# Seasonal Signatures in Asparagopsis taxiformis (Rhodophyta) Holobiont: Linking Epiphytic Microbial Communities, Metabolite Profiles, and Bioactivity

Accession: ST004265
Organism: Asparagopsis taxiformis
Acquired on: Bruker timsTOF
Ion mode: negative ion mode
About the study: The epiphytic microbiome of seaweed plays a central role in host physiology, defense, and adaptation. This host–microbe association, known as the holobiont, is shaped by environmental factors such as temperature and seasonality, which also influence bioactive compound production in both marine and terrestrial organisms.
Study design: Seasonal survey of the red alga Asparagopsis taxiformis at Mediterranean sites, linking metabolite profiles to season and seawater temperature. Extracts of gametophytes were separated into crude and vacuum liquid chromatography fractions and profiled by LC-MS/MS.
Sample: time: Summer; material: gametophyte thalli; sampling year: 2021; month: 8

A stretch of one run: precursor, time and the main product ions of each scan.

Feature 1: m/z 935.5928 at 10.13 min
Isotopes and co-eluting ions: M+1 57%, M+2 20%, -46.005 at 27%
112.9827 | 14 / 234.0701 | 12 / 397.1339 | 22 / 625.3412 | 15 / 661.3911 | 13 / 889.5898 | 100 / 890.5936 | 37 / 935.5938 | 34

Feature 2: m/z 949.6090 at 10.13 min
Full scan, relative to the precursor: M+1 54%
126.9046 | 12 / 227.2023 | 11 / 379.1274 | 10 / 397.1206 | 11 / 607.3219 | 18 / 889.5880 | 100 / 890.5908 | 51 / 891.5919 | 12 / 949.6113 | 15

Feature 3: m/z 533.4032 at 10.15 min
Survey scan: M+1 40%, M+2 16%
126.9044 | 5 / 473.3847 | 100 / 474.3871 | 40 / 475.3852 | 7

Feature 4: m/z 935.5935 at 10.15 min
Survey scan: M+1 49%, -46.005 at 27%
179.0588 | 23 / 227.2050 | 30 / 397.1343 | 22 / 601.3156 | 17 / 625.3481 | 21 / 635.3494 | 21 / 889.5864 | 77 / 890.5858 | 100 / 891.5933 | 26 / 935.5953 | 48

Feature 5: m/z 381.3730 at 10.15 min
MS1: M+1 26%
381.3734 | 100

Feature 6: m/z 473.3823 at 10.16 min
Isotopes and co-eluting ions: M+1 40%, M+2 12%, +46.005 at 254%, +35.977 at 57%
219.0897 | 18 / 387.2777 | 15 / 458.3560 | 12 / 473.3838 | 100

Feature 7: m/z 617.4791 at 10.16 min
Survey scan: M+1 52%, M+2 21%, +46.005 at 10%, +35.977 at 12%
363.1823 | 95 / 364.1866 | 33 / 531.3707 | 64 / 532.3722 | 40 / 601.4499 | 100 / 602.4504 | 45 / 617.4833 | 23

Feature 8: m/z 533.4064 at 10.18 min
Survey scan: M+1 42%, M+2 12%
473.3839 | 100 / 474.3867 | 49 / 475.3797 | 7

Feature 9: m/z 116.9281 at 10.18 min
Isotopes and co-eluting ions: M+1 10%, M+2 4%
100.9265 | 48 / 116.9280 | 100

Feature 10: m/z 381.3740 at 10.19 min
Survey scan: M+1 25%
381.3734 | 100

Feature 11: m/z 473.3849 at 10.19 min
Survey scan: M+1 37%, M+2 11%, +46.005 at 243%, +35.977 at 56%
387.2733 | 9 / 473.3840 | 100

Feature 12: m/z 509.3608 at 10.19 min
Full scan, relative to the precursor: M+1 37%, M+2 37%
126.9024 | 100 / 357.3208 | 93

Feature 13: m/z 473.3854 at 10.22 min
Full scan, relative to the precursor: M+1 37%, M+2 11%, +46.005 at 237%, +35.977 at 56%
395.2604 | 8 / 473.3838 | 100

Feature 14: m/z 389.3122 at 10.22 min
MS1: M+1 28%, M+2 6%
329.2895 | 100 / 330.2962 | 88

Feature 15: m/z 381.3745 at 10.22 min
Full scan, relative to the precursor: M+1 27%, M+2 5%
381.3734 | 100

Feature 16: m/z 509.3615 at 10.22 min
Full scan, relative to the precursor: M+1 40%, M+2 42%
321.3108 | 100

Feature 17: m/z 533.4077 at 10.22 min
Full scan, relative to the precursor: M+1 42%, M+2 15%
473.3852 | 100 / 474.3827 | 30 / 475.3884 | 8

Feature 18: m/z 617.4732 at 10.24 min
363.1843 | 100 / 364.1843 | 21 / 365.1828 | 14 / 531.3712 | 91 / 532.3713 | 52 / 533.3750 | 12 / 601.4525 | 89 / 602.4491 | 36 / 603.4537 | 20 / 617.4818 | 28

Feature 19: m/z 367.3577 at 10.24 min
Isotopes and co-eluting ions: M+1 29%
290.1661 | 17 / 367.3569 | 100

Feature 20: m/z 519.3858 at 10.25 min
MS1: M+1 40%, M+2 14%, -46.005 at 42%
124.9235 | 7 / 145.0666 | 5 / 438.2707 | 5 / 459.3316 | 6 / 473.3859 | 100 / 474.3884 | 35 / 475.3799 | 12 / 519.3909 | 6

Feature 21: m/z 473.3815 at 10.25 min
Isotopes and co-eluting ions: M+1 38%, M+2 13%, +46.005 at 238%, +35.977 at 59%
219.0894 | 23 / 295.0377 | 9 / 458.3576 | 8 / 473.3840 | 100

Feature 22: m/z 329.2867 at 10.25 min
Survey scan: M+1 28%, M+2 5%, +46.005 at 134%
282.2526 | 3 / 283.2658 | 5 / 284.2650 | 2 / 311.2650 | 3 / 311.2781 | 13 / 312.2765 | 4 / 312.2876 | 3 / 313.2600 | 8 / 329.2887 | 100

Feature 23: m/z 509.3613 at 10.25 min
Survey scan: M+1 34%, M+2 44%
363.1872 | 100

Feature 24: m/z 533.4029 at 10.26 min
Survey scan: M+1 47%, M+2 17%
473.3844 | 100 / 474.3876 | 46 / 475.3712 | 5 / 475.3876 | 6

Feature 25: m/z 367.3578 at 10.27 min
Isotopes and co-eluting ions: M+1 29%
219.0896 | 12 / 307.1905 | 10 / 367.3561 | 100

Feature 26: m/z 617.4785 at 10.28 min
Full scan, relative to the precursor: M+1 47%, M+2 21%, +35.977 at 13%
284.2670 | 13 / 363.1837 | 90 / 364.1920 | 17 / 531.3726 | 69 / 532.3727 | 38 / 601.4535 | 100 / 602.4516 | 39 / 617.4785 | 42

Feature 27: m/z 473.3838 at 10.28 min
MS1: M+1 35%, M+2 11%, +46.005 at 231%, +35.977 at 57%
387.2754 | 10 / 473.3845 | 100

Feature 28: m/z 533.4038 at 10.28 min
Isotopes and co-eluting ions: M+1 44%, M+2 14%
126.9055 | 7 / 473.3848 | 100 / 474.3870 | 36 / 475.3880 | 9

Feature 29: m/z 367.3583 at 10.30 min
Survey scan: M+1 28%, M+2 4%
306.2041 | 7 / 367.3580 | 100

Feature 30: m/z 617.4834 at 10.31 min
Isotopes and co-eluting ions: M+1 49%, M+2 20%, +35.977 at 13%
363.1858 | 100 / 364.1828 | 26 / 531.3723 | 93 / 532.3762 | 57 / 533.3792 | 17 / 566.4136 | 9 / 601.4535 | 93 / 602.4537 | 45 / 603.4533 | 12 / 617.4823 | 37

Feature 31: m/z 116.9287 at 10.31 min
100.9263 | 66 / 116.9271 | 100

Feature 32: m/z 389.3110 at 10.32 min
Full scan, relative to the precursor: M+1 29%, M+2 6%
329.2874 | 100

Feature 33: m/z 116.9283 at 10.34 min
100.9260 | 60 / 116.9285 | 100

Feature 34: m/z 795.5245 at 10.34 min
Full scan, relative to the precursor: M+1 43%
227.1985 | 39 / 253.0934 | 22 / 255.2328 | 100 / 275.1992 | 87 / 276.2058 | 36 / 303.2334 | 29 / 491.3189 | 26 / 750.5302 | 17 / 793.5112 | 39 / 795.5334 | 31

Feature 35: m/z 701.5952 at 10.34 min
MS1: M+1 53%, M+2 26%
312.2920 | 27 / 476.2843 | 7 / 641.5718 | 100 / 642.5768 | 63 / 643.5565 | 6 / 643.5787 | 14

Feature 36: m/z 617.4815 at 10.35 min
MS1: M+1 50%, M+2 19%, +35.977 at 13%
142.9766 | 6 / 363.1841 | 100 / 364.1884 | 13 / 531.3728 | 69 / 532.3693 | 25 / 533.3724 | 7 / 601.4485 | 65 / 602.4541 | 17 / 603.4453 | 10 / 617.4875 | 16

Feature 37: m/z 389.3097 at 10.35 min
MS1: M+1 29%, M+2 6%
329.2878 | 100

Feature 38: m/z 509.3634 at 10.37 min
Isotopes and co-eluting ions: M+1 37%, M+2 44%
363.1727 | 86 / 363.1841 | 100

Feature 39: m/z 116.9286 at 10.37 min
100.9254 | 27 / 116.9284 | 100

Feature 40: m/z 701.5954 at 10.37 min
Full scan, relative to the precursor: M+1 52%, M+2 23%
281.1706 | 5 / 312.2928 | 12 / 313.2956 | 7 / 368.3677 | 7 / 456.2704 | 6 / 476.2749 | 7 / 516.2845 | 7 / 641.5713 | 100 / 642.5759 | 51 / 643.5764 | 11

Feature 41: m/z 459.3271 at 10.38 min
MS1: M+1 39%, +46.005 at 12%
459.3084 | 89 / 459.3281 | 100

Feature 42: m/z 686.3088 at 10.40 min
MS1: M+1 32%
312.2954 | 18 / 313.2950 | 13 / 449.2818 | 11 / 641.5715 | 100 / 642.5758 | 28

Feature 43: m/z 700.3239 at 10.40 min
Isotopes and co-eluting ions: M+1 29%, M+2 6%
239.0854 | 5 / 305.0044 | 5 / 312.2889 | 46 / 313.2936 | 9 / 367.3570 | 14 / 368.3295 | 5 / 368.3637 | 18 / 456.2670 | 9 / 641.5720 | 100 / 642.5733 | 33

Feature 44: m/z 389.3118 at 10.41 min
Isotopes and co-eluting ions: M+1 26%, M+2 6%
329.2753 | 100 / 329.2875 | 93

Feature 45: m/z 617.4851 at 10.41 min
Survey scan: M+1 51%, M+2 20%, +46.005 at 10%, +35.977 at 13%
363.1859 | 81 / 364.1888 | 15 / 365.1858 | 13 / 531.3738 | 100 / 532.3759 | 53 / 533.3676 | 13 / 533.3878 | 10 / 601.4490 | 92 / 602.4526 | 34 / 617.4853 | 24

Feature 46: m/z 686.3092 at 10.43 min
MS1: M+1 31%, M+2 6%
312.2920 | 41 / 391.0223 | 12 / 641.5723 | 100 / 642.5708 | 36

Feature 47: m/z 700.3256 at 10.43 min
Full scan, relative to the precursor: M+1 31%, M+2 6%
312.2903 | 41 / 367.3572 | 17 / 368.3631 | 17 / 456.2676 | 9 / 457.2727 | 4 / 476.2783 | 6 / 496.2910 | 6 / 641.5739 | 100 / 642.5778 | 27 / 647.1989 | 5

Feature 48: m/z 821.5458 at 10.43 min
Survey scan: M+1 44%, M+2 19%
126.9054 | 85 / 315.2066 | 17 / 821.5457 | 100

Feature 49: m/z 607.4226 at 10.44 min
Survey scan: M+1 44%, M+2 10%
193.0783 | 100

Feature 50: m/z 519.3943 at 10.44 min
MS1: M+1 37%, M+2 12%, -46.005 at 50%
459.3280 | 10 / 460.3268 | 6 / 473.3843 | 100 / 474.3879 | 47 / 475.3852 | 16

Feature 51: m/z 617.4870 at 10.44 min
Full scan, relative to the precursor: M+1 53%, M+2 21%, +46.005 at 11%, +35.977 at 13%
363.1861 | 100 / 364.1844 | 24 / 531.3721 | 72 / 532.3689 | 38 / 533.3718 | 12 / 601.4516 | 85 / 602.4533 | 30 / 603.4565 | 13 / 617.4825 | 30

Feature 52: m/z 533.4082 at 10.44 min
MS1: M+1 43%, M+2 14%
473.3846 | 100 / 474.3870 | 44 / 475.3886 | 9 / 533.4045 | 4

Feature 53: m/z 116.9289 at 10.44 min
100.9274 | 23 / 116.9282 | 100

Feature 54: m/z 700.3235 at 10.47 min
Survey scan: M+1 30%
312.2903 | 37 / 313.2949 | 7 / 367.3560 | 11 / 368.3642 | 5 / 476.2752 | 9 / 477.2794 | 7 / 516.2900 | 6 / 641.5723 | 100 / 642.5760 | 26 / 698.6115 | 5

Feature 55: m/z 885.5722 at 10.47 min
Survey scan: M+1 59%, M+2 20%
301.2180 | 5 / 303.2338 | 100 / 304.2361 | 19 / 539.3233 | 9

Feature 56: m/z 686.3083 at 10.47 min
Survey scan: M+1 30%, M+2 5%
312.2922 | 14 / 313.2950 | 10 / 496.2809 | 10 / 641.5724 | 100 / 642.5729 | 21

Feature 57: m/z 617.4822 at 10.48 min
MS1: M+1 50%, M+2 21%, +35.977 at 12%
363.1847 | 90 / 364.1844 | 27 / 365.1742 | 20 / 531.3726 | 62 / 532.3755 | 52 / 533.3781 | 10 / 601.4476 | 100 / 602.4549 | 50 / 603.4480 | 19 / 617.4824 | 37

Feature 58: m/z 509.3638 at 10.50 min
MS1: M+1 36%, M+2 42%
363.1868 | 100

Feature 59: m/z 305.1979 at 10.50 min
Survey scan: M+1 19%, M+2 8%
219.0878 | 100 / 220.0856 | 25 / 289.1634 | 86

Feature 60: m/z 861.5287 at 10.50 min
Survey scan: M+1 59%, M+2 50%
126.9054 | 64 / 861.5273 | 100

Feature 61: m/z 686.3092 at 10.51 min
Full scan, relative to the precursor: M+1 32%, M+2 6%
219.8707 | 10 / 312.2906 | 10 / 599.6625 | 9 / 624.5429 | 12 / 641.5730 | 100 / 642.5775 | 27

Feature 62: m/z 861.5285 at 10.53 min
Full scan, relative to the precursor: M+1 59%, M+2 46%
813.6960 | 35 / 861.5258 | 100

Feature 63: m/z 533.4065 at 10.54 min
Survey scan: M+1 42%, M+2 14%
473.3847 | 100 / 474.3893 | 44 / 475.3836 | 9 / 533.4028 | 6

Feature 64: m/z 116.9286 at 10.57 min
100.9260 | 95 / 116.9287 | 100

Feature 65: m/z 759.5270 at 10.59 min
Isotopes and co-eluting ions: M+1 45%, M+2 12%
161.1008 | 10 / 227.2021 | 94 / 228.2043 | 15 / 253.2174 | 100 / 254.2211 | 21 / 329.2881 | 14 / 463.2910 | 25 / 464.2915 | 9 / 489.3069 | 13 / 699.5021 | 11

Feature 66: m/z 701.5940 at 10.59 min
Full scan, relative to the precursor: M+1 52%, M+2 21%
227.2027 | 18 / 253.2168 | 13 / 312.2903 | 18 / 641.5738 | 100 / 642.5760 | 57 / 643.5797 | 18

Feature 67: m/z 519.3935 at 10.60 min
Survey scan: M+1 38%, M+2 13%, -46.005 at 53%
112.9860 | 9 / 387.2732 | 4 / 459.3253 | 6 / 473.3837 | 100 / 474.3595 | 5 / 474.3878 | 35 / 475.3764 | 8 / 475.3872 | 8

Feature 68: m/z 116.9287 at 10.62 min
100.9261 | 100 / 116.9290 | 98

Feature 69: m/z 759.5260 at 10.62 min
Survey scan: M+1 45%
116.9285 | 19 / 161.1003 | 11 / 227.2016 | 100 / 228.2067 | 14 / 235.0808 | 15 / 253.2178 | 96 / 254.2185 | 13 / 329.2874 | 16 / 463.2922 | 17 / 699.5117 | 11

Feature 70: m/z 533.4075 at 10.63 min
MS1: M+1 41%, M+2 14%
473.3853 | 100 / 474.3881 | 35 / 475.3833 | 11 / 533.3997 | 11

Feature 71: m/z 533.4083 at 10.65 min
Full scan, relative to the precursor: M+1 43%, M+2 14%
473.3847 | 100 / 474.3866 | 48 / 475.3878 | 10

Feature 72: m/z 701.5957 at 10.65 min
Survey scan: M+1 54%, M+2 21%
253.2204 | 4 / 312.2907 | 4 / 641.5720 | 100 / 642.5772 | 50 / 643.5743 | 22

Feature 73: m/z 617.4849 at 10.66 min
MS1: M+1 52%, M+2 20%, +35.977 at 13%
363.1852 | 100 / 364.1925 | 18 / 531.3735 | 78 / 532.3757 | 31 / 533.3943 | 6 / 570.5118 | 15 / 601.4514 | 75 / 602.4549 | 41 / 603.4460 | 13 / 617.4814 | 22

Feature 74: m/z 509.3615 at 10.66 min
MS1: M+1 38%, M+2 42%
363.1880 | 100

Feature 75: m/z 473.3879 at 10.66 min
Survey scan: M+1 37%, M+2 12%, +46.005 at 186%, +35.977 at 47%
219.0867 | 5 / 339.3072 | 4 / 387.2719 | 7 / 388.2782 | 6 / 459.3398 | 6 / 473.3847 | 100

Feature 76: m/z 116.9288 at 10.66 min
100.9261 | 66 / 116.9288 | 100

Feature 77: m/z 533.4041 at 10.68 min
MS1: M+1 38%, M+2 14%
473.3867 | 100 / 474.3890 | 32 / 475.3871 | 7 / 533.4017 | 9

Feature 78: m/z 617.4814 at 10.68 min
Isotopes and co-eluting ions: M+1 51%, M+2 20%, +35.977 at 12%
363.1848 | 89 / 364.1856 | 33 / 365.1810 | 18 / 531.3730 | 62 / 532.3773 | 24 / 533.3680 | 11 / 570.5104 | 19 / 601.4521 | 100 / 602.4536 | 14 / 617.4805 | 43

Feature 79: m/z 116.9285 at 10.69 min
100.9265 | 34 / 116.9285 | 100

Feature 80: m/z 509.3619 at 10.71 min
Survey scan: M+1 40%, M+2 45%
509.2618 | 100

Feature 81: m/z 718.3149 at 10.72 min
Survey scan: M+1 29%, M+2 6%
312.2892 | 100 / 313.2925 | 36 / 327.2641 | 15 / 459.2716 | 13 / 670.5992 | 14

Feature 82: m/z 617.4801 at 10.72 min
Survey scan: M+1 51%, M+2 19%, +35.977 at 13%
363.1843 | 68 / 364.1853 | 30 / 531.3707 | 61 / 532.3552 | 10 / 532.3776 | 36 / 533.3684 | 14 / 601.4499 | 100 / 602.4545 | 30 / 603.4528 | 9 / 617.4821 | 24

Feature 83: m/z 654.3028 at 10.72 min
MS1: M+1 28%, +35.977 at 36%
112.9851 | 100 / 119.9946 | 8 / 162.9829 | 57 / 198.8546 | 9 / 312.2929 | 15

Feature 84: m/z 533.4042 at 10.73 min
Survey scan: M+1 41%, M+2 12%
473.3851 | 100 / 474.3859 | 33 / 475.3890 | 7 / 533.4006 | 8

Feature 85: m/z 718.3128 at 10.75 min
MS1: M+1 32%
312.2922 | 100 / 313.2946 | 19 / 701.5358 | 12

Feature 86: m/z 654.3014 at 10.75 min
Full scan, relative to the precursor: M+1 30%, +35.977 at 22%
112.9851 | 16 / 118.9925 | 64 / 135.0070 | 7 / 162.9825 | 100 / 165.0133 | 5 / 255.2338 | 4 / 312.2904 | 17 / 313.2879 | 6 / 313.2946 | 5 / 595.4510 | 7

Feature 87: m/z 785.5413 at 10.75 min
235.0814 | 5 / 253.2177 | 100 / 254.2219 | 13 / 489.3068 | 9 / 490.3047 | 6

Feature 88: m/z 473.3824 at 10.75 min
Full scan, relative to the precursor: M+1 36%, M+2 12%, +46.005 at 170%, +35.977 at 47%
219.0873 | 21 / 319.7269 | 7 / 387.2761 | 10 / 457.3522 | 22 / 473.3850 | 100

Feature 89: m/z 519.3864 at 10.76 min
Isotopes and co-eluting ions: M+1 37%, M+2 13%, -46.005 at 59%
459.3255 | 18 / 473.3860 | 100 / 474.3837 | 19 / 475.3813 | 7 / 519.3886 | 7

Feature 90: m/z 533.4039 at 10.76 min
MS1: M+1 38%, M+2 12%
473.3840 | 100 / 474.3867 | 38 / 475.3783 | 6 / 533.3992 | 10

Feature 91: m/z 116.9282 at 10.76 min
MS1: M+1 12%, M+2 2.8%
100.9258 | 40 / 116.9282 | 100

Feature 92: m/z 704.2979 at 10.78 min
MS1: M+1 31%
116.9283 | 9 / 235.0786 | 9 / 312.2965 | 11 / 641.5687 | 26 / 641.5740 | 26 / 642.5750 | 100 / 643.5789 | 69 / 644.5759 | 24 / 654.4498 | 37

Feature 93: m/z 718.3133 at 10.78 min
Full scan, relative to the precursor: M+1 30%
126.9041 | 13 / 312.2912 | 100 / 313.2939 | 21 / 494.2543 | 5 / 495.8093 | 5

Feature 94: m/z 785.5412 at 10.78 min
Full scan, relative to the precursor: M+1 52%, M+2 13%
253.2174 | 100 / 254.2211 | 16 / 489.3061 | 18 / 490.3086 | 6 / 725.5201 | 9

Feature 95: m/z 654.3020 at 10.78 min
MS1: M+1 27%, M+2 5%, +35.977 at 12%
112.9849 | 15 / 118.9927 | 57 / 162.9825 | 100 / 163.9875 | 7 / 312.2915 | 36 / 313.2943 | 11 / 595.4473 | 5

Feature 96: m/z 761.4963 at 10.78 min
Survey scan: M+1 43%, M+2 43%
116.9283 | 80 / 117.9316 | 16 / 161.0997 | 98 / 227.2029 | 36 / 235.0843 | 16 / 253.2172 | 46 / 329.2884 | 100 / 463.2906 | 16 / 675.4765 | 16 / 761.4976 | 81

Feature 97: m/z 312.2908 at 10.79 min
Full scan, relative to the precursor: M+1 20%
311.1662 | 100

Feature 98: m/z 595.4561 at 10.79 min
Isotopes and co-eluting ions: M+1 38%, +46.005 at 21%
161.1001 | 28 / 227.2019 | 69 / 367.2469 | 11 / 385.2594 | 19 / 386.2620 | 10 / 531.3713 | 12 / 533.3523 | 100 / 534.3496 | 31 / 535.3532 | 12 / 595.4576 | 26

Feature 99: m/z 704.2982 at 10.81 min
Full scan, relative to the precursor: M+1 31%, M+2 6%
312.2985 | 13 / 313.2935 | 8 / 641.5562 | 16 / 641.5795 | 23 / 642.5762 | 100 / 643.5753 | 62 / 644.5422 | 8 / 644.5821 | 25

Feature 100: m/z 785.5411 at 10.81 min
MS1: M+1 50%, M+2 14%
235.0806 | 4 / 253.2173 | 100 / 254.2209 | 18 / 489.3066 | 22 / 725.5151 | 8 / 726.5220 | 5

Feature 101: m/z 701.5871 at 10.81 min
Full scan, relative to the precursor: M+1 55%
227.2006 | 6 / 312.2967 | 5 / 641.5710 | 100 / 642.5767 | 58 / 643.5464 | 4 / 643.5740 | 20

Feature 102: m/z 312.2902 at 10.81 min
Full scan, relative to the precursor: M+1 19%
311.1662 | 100 / 312.2896 | 47

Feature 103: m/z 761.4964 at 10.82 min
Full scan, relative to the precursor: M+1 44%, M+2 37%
116.9290 | 100 / 117.9279 | 24 / 161.1010 | 96 / 179.1111 | 22 / 227.2017 | 27 / 253.2180 | 46 / 329.2870 | 72 / 463.2928 | 23 / 522.3652 | 22 / 761.4980 | 84

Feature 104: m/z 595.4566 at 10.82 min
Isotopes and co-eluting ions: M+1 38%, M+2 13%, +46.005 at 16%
161.1023 | 11 / 227.2029 | 79 / 338.2751 | 8 / 367.2486 | 11 / 385.2625 | 14 / 533.3491 | 100 / 534.3545 | 33 / 535.3440 | 9 / 550.4821 | 20 / 595.4554 | 34

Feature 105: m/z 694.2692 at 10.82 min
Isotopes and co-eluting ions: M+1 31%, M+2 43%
127.0415 | 87 / 255.2355 | 94 / 374.2892 | 100 / 675.4696 | 74

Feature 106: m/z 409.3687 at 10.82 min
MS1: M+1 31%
365.2842 | 100

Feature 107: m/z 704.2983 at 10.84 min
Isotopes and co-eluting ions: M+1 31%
126.9035 | 10 / 312.2902 | 17 / 365.2855 | 24 / 641.5676 | 24 / 642.5758 | 100 / 643.5707 | 64 / 644.5555 | 12 / 644.5764 | 21 / 702.5348 | 8

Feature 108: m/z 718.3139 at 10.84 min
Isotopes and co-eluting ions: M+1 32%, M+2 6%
312.2917 | 100 / 313.2930 | 13

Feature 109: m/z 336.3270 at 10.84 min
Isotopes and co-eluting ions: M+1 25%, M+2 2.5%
336.3267 | 100

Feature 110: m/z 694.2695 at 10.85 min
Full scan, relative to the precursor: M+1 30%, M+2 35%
126.9045 | 100 / 363.1810 | 58 / 365.1669 | 65 / 374.2951 | 51

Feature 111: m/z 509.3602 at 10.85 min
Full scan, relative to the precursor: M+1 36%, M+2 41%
150.0571 | 66 / 171.1328 | 50 / 283.2653 | 53 / 363.1851 | 100 / 452.2765 | 50

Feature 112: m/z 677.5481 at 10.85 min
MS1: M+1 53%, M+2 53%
618.4810 | 100

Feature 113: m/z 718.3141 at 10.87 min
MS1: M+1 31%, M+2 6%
312.2907 | 100 / 313.2945 | 20

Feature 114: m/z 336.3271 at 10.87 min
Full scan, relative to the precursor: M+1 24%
336.3274 | 100 / 336.5478 | 3

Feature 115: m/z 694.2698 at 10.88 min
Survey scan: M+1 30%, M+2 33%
374.2860 | 100

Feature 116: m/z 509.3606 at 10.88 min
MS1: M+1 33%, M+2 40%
283.2669 | 100 / 363.1859 | 89

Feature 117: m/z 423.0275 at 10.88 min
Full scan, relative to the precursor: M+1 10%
365.2827 | 100

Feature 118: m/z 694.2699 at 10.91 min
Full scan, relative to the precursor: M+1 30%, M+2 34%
257.1440 | 100
